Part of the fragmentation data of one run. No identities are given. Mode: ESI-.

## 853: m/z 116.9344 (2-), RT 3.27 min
{73.0293, 2};{99.9258, 32};{116.9346, 100}

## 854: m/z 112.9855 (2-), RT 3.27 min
{50.8306, 5};{51.2776, 4};{66.9738, 5};{68.0974, 5};{68.9954, 100};{69.7210, 5};{70.4702, 5};{81.9529, 64};{97.9481, 7};{105.8974, 5}

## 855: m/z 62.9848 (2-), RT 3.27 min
{62.9849, 100};{62.9921, 32}

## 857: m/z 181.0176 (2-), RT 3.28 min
{74.9736, 9};{79.9570, 31};{96.9601, 19};{122.0356, 8};{126.5219, 8};{151.0069, 10};{163.5872, 8};{172.1132, 8};{181.0177, 100};{199.1792, 8}

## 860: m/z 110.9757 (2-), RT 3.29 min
{79.9571, 9};{80.9649, 1};{95.9522, 2};{110.9758, 100}

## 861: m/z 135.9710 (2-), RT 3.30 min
{67.6639, 1};{80.9649, 6};{86.0370, 1};{91.6317, 1};{91.6342, 1};{103.9429, 1};{105.9604, 3};{109.9420, 3};{135.9711, 100};{140.9980, 1}

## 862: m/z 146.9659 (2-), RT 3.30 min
{61.9878, 100}

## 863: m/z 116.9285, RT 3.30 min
{99.9258, 11};{109.0378, 1};{116.9286, 100}

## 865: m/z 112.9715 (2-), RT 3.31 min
{68.9953, 16};{81.9529, 9};{82.9607, 1};{97.9480, 1};{112.9716, 100}

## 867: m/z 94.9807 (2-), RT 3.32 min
{62.1025, 2};{70.0311, 2};{79.9571, 29};{81.7842, 2};{88.0056, 2};{89.1598, 2};{94.9808, 100};{98.3141, 1};{100.4544, 2};{111.4042, 2}

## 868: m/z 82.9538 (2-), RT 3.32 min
{52.9183, 1};{53.0066, 1};{54.7121, 1};{61.9885, 1};{62.4423, 1};{66.9588, 2};{68.2239, 1};{73.4573, 1};{79.3424, 1};{82.9539, 100}

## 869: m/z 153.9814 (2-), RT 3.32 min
{50.2803, 6};{66.8742, 6};{77.3504, 6};{79.4835, 6};{80.9649, 100};{84.4237, 7};{90.9059, 5};{122.4657, 6};{148.2334, 6};{153.9817, 28}

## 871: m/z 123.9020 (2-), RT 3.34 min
{54.2183, 1};{60.4275, 1};{71.1545, 1};{74.9694, 1};{77.9048, 1};{93.4533, 1};{109.8923, 1};{123.9021, 100};{132.6262, 1};{137.8044, 1}

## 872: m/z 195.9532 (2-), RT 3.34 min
{61.9878, 14};{110.9758, 100}

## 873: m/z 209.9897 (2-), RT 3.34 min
{80.9649, 100};{128.0176, 18};{133.9919, 21};{209.9901, 71}

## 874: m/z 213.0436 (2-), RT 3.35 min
{56.2659, 3};{79.9572, 3};{91.6341, 4};{96.9601, 47};{110.4887, 3};{123.8679, 4};{142.4858, 4};{149.7454, 4};{207.7272, 3};{213.0439, 100}

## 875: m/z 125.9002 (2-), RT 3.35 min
{52.7342, 1};{63.0943, 1};{89.5177, 1};{113.4971, 1};{119.3107, 1};{121.4733, 1};{125.8999, 100}

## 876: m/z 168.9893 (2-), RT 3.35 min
{74.2932, 8};{80.8612, 7};{91.6333, 8};{105.1495, 8};{108.0216, 8};{134.8653, 7};{159.9580, 7};{160.2977, 8};{162.5252, 8};{168.9894, 100}

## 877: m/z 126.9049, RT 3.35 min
{62.9255, 2};{109.0795, 2};{126.9051, 100}

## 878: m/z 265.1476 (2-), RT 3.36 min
{79.9570, 12};{91.6316, 10};{96.9601, 55};{151.0658, 10};{153.4285, 10};{166.8729, 10};{236.8212, 10};{265.1481, 100};{270.3751, 11};{286.2850, 10}

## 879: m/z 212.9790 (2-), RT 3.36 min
{96.9601, 100};{97.5054, 6};{109.9778, 7};{114.8363, 7};{119.8353, 6};{123.2137, 7};{130.6926, 6};{138.9119, 6};{197.0385, 6};{201.1262, 6}

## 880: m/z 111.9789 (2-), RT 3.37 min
{56.1771, 2};{63.1343, 2};{77.2851, 3};{77.2872, 3};{78.9292, 2};{79.9570, 5};{111.9752, 62};{111.9793, 100}

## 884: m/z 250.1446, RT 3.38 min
{250.1448, 100}

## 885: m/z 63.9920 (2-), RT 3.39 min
{63.9921, 100}

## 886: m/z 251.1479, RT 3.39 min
{251.1483, 100}

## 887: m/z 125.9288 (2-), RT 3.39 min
{70.5122, 1};{84.9513, 2};{103.8050, 2};{116.5842, 2};{119.0904, 1};{121.6813, 2};{125.9289, 100};{131.9944, 2};{134.1245, 2};{134.7532, 2}

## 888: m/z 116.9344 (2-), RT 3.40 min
{99.9258, 19};{116.9346, 100}

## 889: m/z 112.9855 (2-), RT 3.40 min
{53.7167, 4};{68.9953, 100};{75.0865, 4};{81.9528, 56};{82.9607, 7};{83.7525, 5};{97.9480, 6};{103.3015, 5};{123.0935, 5};{129.2355, 5}

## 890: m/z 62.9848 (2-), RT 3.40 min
{62.9849, 100};{62.9921, 32}

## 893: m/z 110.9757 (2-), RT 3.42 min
{79.9571, 9};{80.9649, 2};{95.9522, 2};{110.9758, 100}

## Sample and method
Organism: Mus musculus
MS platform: Thermo Exactive Plus Orbitrap
Study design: Mouse bone marrow-derived macrophages were stimulated with LPS, cystine starvation, or both to study a lytic cell death driven by innate immune signaling and metabolic disruption. Polar metabolites were profiled by untargeted HILIC LC-MS in positive and negative modes.
This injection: material: bone marrow-derived macrophages; treatment: cystine starvation plus LPS; method: HILIC, negative mode; time: 9 h; genotype: wild type
Dataset: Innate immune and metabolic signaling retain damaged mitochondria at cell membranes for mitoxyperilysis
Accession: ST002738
